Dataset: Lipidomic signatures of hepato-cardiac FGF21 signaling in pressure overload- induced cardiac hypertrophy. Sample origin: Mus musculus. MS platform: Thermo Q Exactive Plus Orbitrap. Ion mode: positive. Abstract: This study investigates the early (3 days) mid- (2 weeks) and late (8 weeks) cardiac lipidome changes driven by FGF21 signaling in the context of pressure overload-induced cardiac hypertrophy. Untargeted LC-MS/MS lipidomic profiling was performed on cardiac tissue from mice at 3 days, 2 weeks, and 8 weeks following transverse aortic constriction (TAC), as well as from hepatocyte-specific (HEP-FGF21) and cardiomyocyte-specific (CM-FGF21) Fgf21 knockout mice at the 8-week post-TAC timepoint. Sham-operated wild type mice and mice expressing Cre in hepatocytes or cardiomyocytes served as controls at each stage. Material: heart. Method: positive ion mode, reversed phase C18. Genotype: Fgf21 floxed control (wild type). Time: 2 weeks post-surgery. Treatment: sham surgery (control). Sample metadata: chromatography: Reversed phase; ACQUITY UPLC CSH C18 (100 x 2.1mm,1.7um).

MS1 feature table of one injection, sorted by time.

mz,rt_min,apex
1456.0217,15.67,2.1e6
1447.0346,15.67,2.0e6
890.7803,15.67,1.4e6
909.7502,15.67,1.2e6
1422.0226,15.67,9.5e5
894.8099,15.67,6.3e5
305.3025,15.67,2.3e5
390.2476,15.67,1.8e5
996.7742,15.70,2.7e6
1022.8153,15.70,2.5e6
629.5500,15.70,1.3e6
1483.0418,15.70,8.3e5
927.7405,15.74,2.4e6
926.7953,15.74,1.7e6
953.7551,15.74,1.3e6
995.8735,15.74,7.3e5
927.7156,15.74,6.7e5
918.8124,15.77,2.5e6
960.7999,15.77,2.1e6
389.3963,15.77,5.3e5
484.3839,15.77,3.7e5
186.0578,15.80,2.7e6
239.1483,15.80,5.0e5
270.3148,15.80,2.4e5
904.7425,15.86,2.8e6
982.8514,15.86,1.8e6
415.2107,15.86,8.7e5
651.5353,15.86,6.3e5
996.8585,15.90,1.8e6
228.1045,15.90,3.2e5
904.8068,15.93,2.2e6
878.8161,15.93,2.0e6
904.7224,15.93,3.5e5
169.1695,15.93,2.4e5
318.3148,15.93,2.0e5
956.8360,15.96,2.5e6
438.3783,15.96,2.7e5
404.2635,15.96,2.7e5
1034.9082,15.99,2.4e6
929.7560,15.99,2.4e6
1022.8738,15.99,1.0e6
1009.8713,15.99,4.8e5
626.5219,15.99,3.2e5
962.8155,16.03,2.5e6
977.8082,16.03,1.6e6
907.7732,16.03,1.1e6
167.1178,16.03,4.2e5
290.2683,16.03,2.9e5
242.2836,16.03,2.5e5
853.7266,16.06,2.8e6
440.3574,16.06,4.0e5
263.2363,16.09,2.3e6
891.7954,16.09,1.7e6
313.2729,16.09,1.1e6
857.7425,16.12,6.6e5
998.8729,16.16,2.6e6
573.4876,16.16,1.2e6
627.5350,16.16,5.9e5
229.2270,16.16,4.8e5
300.1438,16.16,4.0e5
965.8321,16.19,1.8e6
976.8047,16.19,1.7e6
579.5347,16.19,1.4e6
274.2734,16.19,1.3e6
286.3097,16.19,3.2e5
224.1276,16.19,2.6e5
563.5032,16.22,2.9e6
997.8711,16.22,7.3e5
404.2635,16.22,3.0e5
930.8258,16.26,3.0e6
931.7712,16.29,2.1e6
909.7893,16.29,1.1e6
572.4366,16.29,2.8e5
920.8386,16.32,2.6e6
893.8120,16.32,1.6e6
855.7421,16.32,1.2e6
664.4571,16.32,7.3e5
680.4809,16.32,2.7e5
859.7753,16.35,2.6e6
907.7722,16.35,2.1e6
313.2730,16.35,1.6e6
833.7605,16.35,1.6e6
523.4720,16.35,1.3e6
339.2887,16.35,1.1e6
881.7561,16.39,2.7e6
919.8260,16.39,1.8e6
629.5500,16.39,1.5e6
290.2682,16.39,4.4e5
438.3788,16.39,3.0e5
908.7757,16.42,2.1e6
986.8828,16.42,2.0e6
263.2364,16.42,1.7e6
1000.8912,16.42,1.5e6
169.0858,16.42,2.9e5
933.7869,16.45,2.0e6
884.8054,16.45,2.0e6
979.8244,16.45,1.5e6
1030.8786,16.49,2.8e6
960.8681,16.49,2.6e6
935.8568,16.49,1.5e6
1024.9253,16.49,1.3e6
422.2744,16.49,1.7e5
942.8228,16.52,2.7e6
933.8430,16.52,1.4e6
563.5395,16.52,1.4e6
1038.9416,16.52,1.0e6
1059.9137,16.52,3.1e5
1150.9935,16.52,3.0e5
390.2483,16.52,2.6e5
1058.9080,16.52,2.5e5
169.1696,16.52,2.5e5
371.3152,16.52,2.1e5
997.8971,16.55,1.0e6
992.8621,16.55,7.8e5
348.2377,16.55,1.8e5
520.3481,16.55,1.6e5
936.8069,16.59,1.6e6
935.8013,16.59,1.3e6
963.8552,16.59,7.3e5
962.8500,16.59,7.0e5
1014.9097,16.59,6.4e5
230.2476,16.59,3.2e5
179.1063,16.59,2.5e5
195.1224,16.59,2.0e5
364.2322,16.59,2.0e5
631.5656,16.62,2.9e6
861.7920,16.62,1.9e6
883.7712,16.62,1.8e6
963.8866,16.62,1.3e6
896.8552,16.62,1.3e6
313.2729,16.62,8.7e5
224.1276,16.62,3.8e5
396.3317,16.62,3.5e5
258.2789,16.62,2.4e5
909.7860,16.66,2.7e6
1002.9048,16.66,1.9e6
263.2363,16.66,1.8e6
887.8048,16.66,1.3e6
629.5502,16.66,9.3e5
913.8202,16.66,9.2e5
341.3042,16.66,8.0e5
895.8286,16.66,7.3e5
473.2638,16.66,6.7e5
318.1903,16.66,4.0e5
153.0907,16.66,2.6e5
290.1590,16.66,2.3e5
152.0704,16.66,2.0e5
446.2741,16.66,1.7e5
988.8984,16.69,2.7e6
1026.9417,16.69,2.2e6
1032.8921,16.69,1.6e6
912.8342,16.69,1.6e6
1126.9944,16.69,7.4e5
1101.9812,16.69,4.6e5
1052.9560,16.69,4.1e5
358.3671,16.69,2.4e5
332.2063,16.69,1.9e5
850.7873,16.72,1.5e6
1153.0096,16.72,1.1e6
1040.9572,16.72,9.6e5
1179.0255,16.72,6.3e5
1196.0596,16.72,2.1e5
503.3199,16.72,1.8e5
430.2799,16.72,1.6e5
458.3477,16.72,1.5e5
589.5552,16.76,1.5e6
971.8561,16.76,1.1e6
360.2382,16.76,3.4e5
482.4052,16.76,2.3e5
806.5701,16.76,2.0e5
914.8536,16.79,2.5e6
565.5553,16.79,2.3e6
940.8663,16.79,1.8e6
996.8941,16.79,1.3e6
591.5712,16.79,1.3e6
434.3111,16.79,2.2e5
394.2797,16.79,1.9e5
964.8416,16.83,1.3e6
313.2729,16.83,1.1e6
1223.0884,16.83,2.5e5
834.6011,16.83,1.7e5
1000.9260,16.86,2.9e6
1004.9203,16.86,2.8e6
1042.9725,16.86,1.9e6
631.5659,16.86,1.8e6
1054.9729,16.86,1.7e6
911.8029,16.86,1.6e6
937.8183,16.86,1.3e6
1030.9362,16.86,1.0e6
889.8228,16.86,6.9e5
339.2885,16.86,6.0e5
302.3046,16.86,4.3e5
330.3362,16.86,3.8e5
474.2845,16.86,3.8e5
990.8564,16.86,3.1e5
915.8328,16.86,2.7e5
376.2326,16.86,2.6e5
183.1016,16.86,2.0e5
434.2747,16.86,1.9e5
570.4580,16.86,1.8e5
